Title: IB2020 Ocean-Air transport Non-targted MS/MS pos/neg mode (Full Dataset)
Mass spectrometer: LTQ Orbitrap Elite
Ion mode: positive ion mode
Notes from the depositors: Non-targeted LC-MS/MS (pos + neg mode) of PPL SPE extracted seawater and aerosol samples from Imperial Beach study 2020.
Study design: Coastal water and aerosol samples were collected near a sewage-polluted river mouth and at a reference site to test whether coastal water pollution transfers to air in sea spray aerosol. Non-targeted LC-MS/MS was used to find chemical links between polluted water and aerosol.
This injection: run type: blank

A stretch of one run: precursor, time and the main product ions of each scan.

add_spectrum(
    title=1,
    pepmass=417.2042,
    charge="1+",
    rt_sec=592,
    ms2={417.208: 100, 327.177: 75, 387.198: 54, 357.188: 25, 215.052: 8, 245.063: 6, 185.154: 5, 297.166: 5, 373.202: 5, 249.040: 3, 185.041: 2, 155.142: 2, 367.695: 1, 365.296: 1, 147.094: 1, 186.133: 1, 161.062: 1, 251.892: 1, 195.819: 1, 184.981: 1, 186.233: 1}
)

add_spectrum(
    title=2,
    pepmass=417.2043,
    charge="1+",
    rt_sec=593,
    ms2={417.207: 100, 327.177: 70, 387.198: 52, 357.187: 33, 373.203: 13, 215.052: 8, 245.063: 7, 185.154: 4, 297.166: 4, 347.189: 4, 249.042: 3, 205.016: 2, 185.043: 2, 155.143: 2, 303.162: 2, 329.178: 1, 327.145: 1, 142.031: 1, 135.079: 1, 387.157: 1, 81.073: 1, 348.394: 1}
)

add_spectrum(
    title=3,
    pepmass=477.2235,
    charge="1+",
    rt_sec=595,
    ms2={477.229: 100, 447.219: 48, 417.208: 44, 327.177: 32, 387.198: 28, 357.187: 16, 245.062: 14, 275.073: 14, 215.052: 10, 305.084: 6, 53.026: 5, 185.153: 4, 185.040: 2, 103.038: 2, 69.971: 2, 81.959: 1, 358.868: 1, 71.091: 1, 171.951: 1, 247.192: 1, 284.219: 1, 64.023: 1}
)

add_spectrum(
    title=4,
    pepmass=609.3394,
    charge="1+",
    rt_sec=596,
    ms2={609.339: 100, 67.927: 1}
)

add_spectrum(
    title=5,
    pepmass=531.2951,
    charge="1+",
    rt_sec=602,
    ms2={296.036: 100, 225.924: 98, 409.064: 98, 227.742: 95, 146.808: 95, 278.933: 90, 234.069: 85, 170.840: 85, 343.671: 82, 105.141: 81, 92.874: 79, 75.066: 72}
)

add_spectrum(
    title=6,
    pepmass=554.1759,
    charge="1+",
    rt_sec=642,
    ms2={89.060: 100, 133.085: 91, 69.045: 67, 161.171: 62, 222.928: 49, 73.028: 49, 87.044: 46, 355.207: 43, 201.847: 43, 533.552: 43, 247.945: 40, 92.897: 40, 159.901: 38, 94.061: 37, 50.937: 35}
)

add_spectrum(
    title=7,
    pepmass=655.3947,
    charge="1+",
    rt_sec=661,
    ms2={69.044: 100, 185.029: 19, 171.014: 10, 186.030: 6, 167.019: 6, 187.026: 6, 169.034: 4, 428.766: 4, 172.014: 3, 106.899: 3, 138.046: 3, 454.390: 3, 435.868: 3, 112.899: 3, 55.059: 2, 626.485: 2, 284.002: 2, 273.052: 2, 79.924: 2}
)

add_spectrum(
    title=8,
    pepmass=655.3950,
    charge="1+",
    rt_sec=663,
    ms2={69.044: 100, 185.029: 37, 186.029: 13, 171.013: 11, 169.034: 7, 532.286: 6, 515.022: 6, 204.998: 5, 609.043: 5, 615.954: 5, 517.874: 5, 377.243: 4, 95.906: 4, 581.572: 4, 75.018: 4, 323.821: 4, 69.942: 4}
)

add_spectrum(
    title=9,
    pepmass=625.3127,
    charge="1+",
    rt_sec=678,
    ms2={171.014: 100, 155.019: 22, 153.003: 8, 391.305: 7, 407.299: 5, 194.029: 4, 569.271: 4, 607.321: 3, 178.035: 2, 189.024: 2, 433.221: 1, 137.008: 1, 172.993: 1, 213.060: 1, 156.998: 1}
)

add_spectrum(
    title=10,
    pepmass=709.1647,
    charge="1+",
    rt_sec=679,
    ms2={709.166: 100, 78.907: 4, 680.607: 3, 620.101: 3, 89.080: 3, 484.101: 3, 326.054: 3, 210.856: 3, 107.876: 3, 93.023: 3, 139.903: 2, 226.250: 2, 500.179: 2, 182.047: 2, 223.833: 2, 96.006: 2, 130.154: 2, 357.274: 2}
)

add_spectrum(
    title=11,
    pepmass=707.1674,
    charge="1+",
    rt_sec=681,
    ms2={707.168: 100, 211.093: 6, 283.263: 6, 69.045: 6, 519.363: 3, 389.278: 3, 261.111: 3, 165.012: 3, 457.484: 3, 661.865: 3, 640.555: 3, 423.199: 3, 312.150: 3, 316.242: 3, 468.044: 3, 408.036: 3, 427.311: 3, 395.377: 3, 308.884: 3, 382.000: 3, 533.369: 3, 362.181: 3}
)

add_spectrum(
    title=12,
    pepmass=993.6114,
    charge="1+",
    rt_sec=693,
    ms2={993.609: 100, 481.276: 18, 535.322: 18, 313.237: 10, 681.378: 9, 682.378: 5, 735.416: 5, 536.322: 4, 201.112: 3, 401.216: 3, 881.472: 3, 482.280: 2, 129.054: 2, 736.417: 2, 397.356: 1, 491.257: 1, 363.896: 1, 535.251: 1, 427.291: 1, 162.892: 1, 89.991: 1, 332.715: 1}
)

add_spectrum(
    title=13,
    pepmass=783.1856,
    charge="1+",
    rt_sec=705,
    ms2={783.185: 100, 87.021: 5, 86.910: 4, 781.190: 3, 767.165: 1, 768.158: 1}
)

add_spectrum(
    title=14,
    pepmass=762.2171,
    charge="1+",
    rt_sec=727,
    ms2={301.058: 100, 299.061: 79, 167.055: 72, 361.025: 68, 300.061: 59, 91.057: 43, 239.095: 38, 360.026: 36, 241.091: 35, 359.028: 34, 302.059: 32, 362.025: 30, 346.972: 30, 363.024: 26, 225.043: 26, 303.057: 26, 357.068: 26, 169.051: 25, 168.055: 23, 240.093: 21, 149.045: 18, 227.040: 18}
)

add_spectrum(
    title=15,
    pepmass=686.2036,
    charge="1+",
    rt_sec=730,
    ms2={361.025: 100, 359.028: 98, 360.028: 50, 91.057: 48, 239.094: 46, 355.069: 45, 299.061: 44, 167.055: 37, 225.043: 34, 357.067: 33, 223.063: 20, 241.092: 17, 240.095: 17, 356.069: 15, 285.009: 14, 431.086: 14, 149.044: 13, 227.041: 13, 301.060: 12, 373.079: 11, 303.020: 10, 420.994: 10}
)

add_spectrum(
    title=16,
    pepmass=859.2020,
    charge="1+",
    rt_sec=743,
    ms2={859.201: 100, 700.375: 8, 172.101: 8, 599.937: 7, 591.386: 6, 712.776: 6, 63.060: 6, 258.143: 5, 625.403: 5, 525.409: 5, 468.957: 5, 294.757: 5, 653.491: 5, 641.184: 5, 504.314: 5, 69.036: 5, 169.168: 5, 142.940: 5, 152.038: 5, 69.024: 4, 93.923: 4, 71.041: 4}
)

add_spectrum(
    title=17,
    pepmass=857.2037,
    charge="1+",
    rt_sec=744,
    ms2={857.203: 100, 603.105: 17, 837.657: 12, 527.344: 10, 353.418: 10, 154.092: 10, 82.087: 9, 316.990: 9, 170.016: 9, 420.512: 9, 658.778: 9, 185.113: 9, 542.957: 9, 542.849: 9, 510.663: 9, 195.038: 8}
)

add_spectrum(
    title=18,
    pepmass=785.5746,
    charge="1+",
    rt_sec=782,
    ms2={785.573: 100, 543.000: 2, 503.104: 2, 321.799: 2, 598.717: 2, 378.085: 2, 348.078: 2, 574.276: 2, 576.524: 2, 83.031: 2, 195.997: 1, 279.963: 1, 132.835: 1, 198.200: 1, 195.111: 1, 66.925: 1, 75.103: 1}
)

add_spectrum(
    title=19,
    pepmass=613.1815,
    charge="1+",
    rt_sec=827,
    ms2={358.067: 100, 357.067: 85, 91.057: 78, 356.070: 77, 239.094: 64, 240.095: 54, 301.059: 49, 300.061: 48, 167.055: 47, 299.061: 43, 355.068: 39, 241.092: 34, 302.059: 30, 286.009: 29, 287.009: 26, 421.993: 26, 285.008: 25, 376.077: 21, 169.052: 19, 305.014: 18, 168.055: 16, 288.010: 16}
)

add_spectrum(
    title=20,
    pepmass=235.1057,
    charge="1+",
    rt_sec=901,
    ms2={235.106: 100, 151.039: 50, 111.053: 17, 193.122: 1, 226.893: 1, 86.932: 1, 78.886: 1, 59.967: 1}
)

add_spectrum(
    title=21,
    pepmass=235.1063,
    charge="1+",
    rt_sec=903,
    ms2={235.106: 100, 151.039: 45, 111.053: 17, 193.122: 2, 226.893: 2, 68.086: 1, 98.009: 1, 217.101: 1, 54.911: 1, 83.938: 1, 60.037: 1}
)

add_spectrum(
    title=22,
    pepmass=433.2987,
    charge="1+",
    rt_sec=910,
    ms2={229.001: 100, 247.011: 55, 283.085: 27, 213.007: 25, 299.079: 25, 267.089: 24, 433.294: 23, 214.986: 22, 281.106: 20, 232.997: 18, 197.012: 16, 297.101: 16, 231.019: 9, 290.868: 8, 230.981: 7, 248.991: 7, 198.991: 7, 149.842: 7, 216.999: 6, 410.349: 6, 192.068: 6, 301.096: 6}
)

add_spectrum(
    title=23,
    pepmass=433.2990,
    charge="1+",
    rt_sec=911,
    ms2={229.001: 100, 247.013: 50, 433.297: 33, 267.090: 32, 281.105: 28, 214.986: 28, 299.079: 23, 213.007: 23, 197.012: 20, 283.085: 19, 248.992: 16, 297.099: 16, 232.996: 14, 230.982: 14, 252.018: 13, 301.097: 11, 317.093: 11, 231.017: 7, 305.072: 7, 102.113: 6, 270.239: 6, 170.905: 6}
)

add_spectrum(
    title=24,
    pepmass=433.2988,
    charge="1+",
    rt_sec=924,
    ms2={229.001: 100, 247.012: 48, 433.298: 33, 267.091: 27, 213.006: 25, 232.996: 23, 281.105: 22, 283.084: 22, 299.079: 17, 248.991: 16, 297.101: 14, 214.985: 14, 197.012: 13, 107.052: 10, 244.827: 7, 229.235: 7, 291.688: 7, 196.982: 7, 239.257: 7, 190.879: 7, 172.946: 6, 143.030: 6}
)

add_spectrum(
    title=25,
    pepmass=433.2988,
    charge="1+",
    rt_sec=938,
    ms2={229.001: 100, 247.012: 44, 433.300: 30, 267.090: 27, 232.995: 24, 214.984: 23, 283.083: 20, 281.105: 19, 297.098: 19, 299.078: 18, 213.005: 18, 248.989: 14, 317.089: 12, 197.010: 11, 231.018: 7, 79.963: 7, 58.995: 6, 61.040: 5}
)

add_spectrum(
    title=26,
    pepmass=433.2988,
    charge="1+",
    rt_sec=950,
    ms2={229.001: 100, 247.011: 66, 433.297: 40, 267.089: 35, 213.005: 28, 281.104: 26, 214.984: 21, 283.086: 18, 299.079: 18, 197.011: 16, 232.995: 16, 297.100: 13, 248.992: 12, 301.094: 12, 231.017: 11, 149.992: 9, 192.211: 7, 125.158: 7, 154.139: 7, 331.840: 6, 99.909: 6, 422.257: 6}
)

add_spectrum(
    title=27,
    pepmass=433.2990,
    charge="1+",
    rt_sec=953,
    ms2={229.001: 100, 247.011: 48, 433.297: 31, 267.091: 25, 213.006: 25, 232.996: 22, 281.106: 22, 214.986: 19, 197.011: 17, 248.992: 17, 297.100: 17, 283.085: 17, 299.079: 16, 152.025: 9, 317.090: 7, 217.001: 6, 178.824: 6, 364.913: 6, 250.156: 6, 134.929: 6, 102.941: 6, 339.691: 6}
)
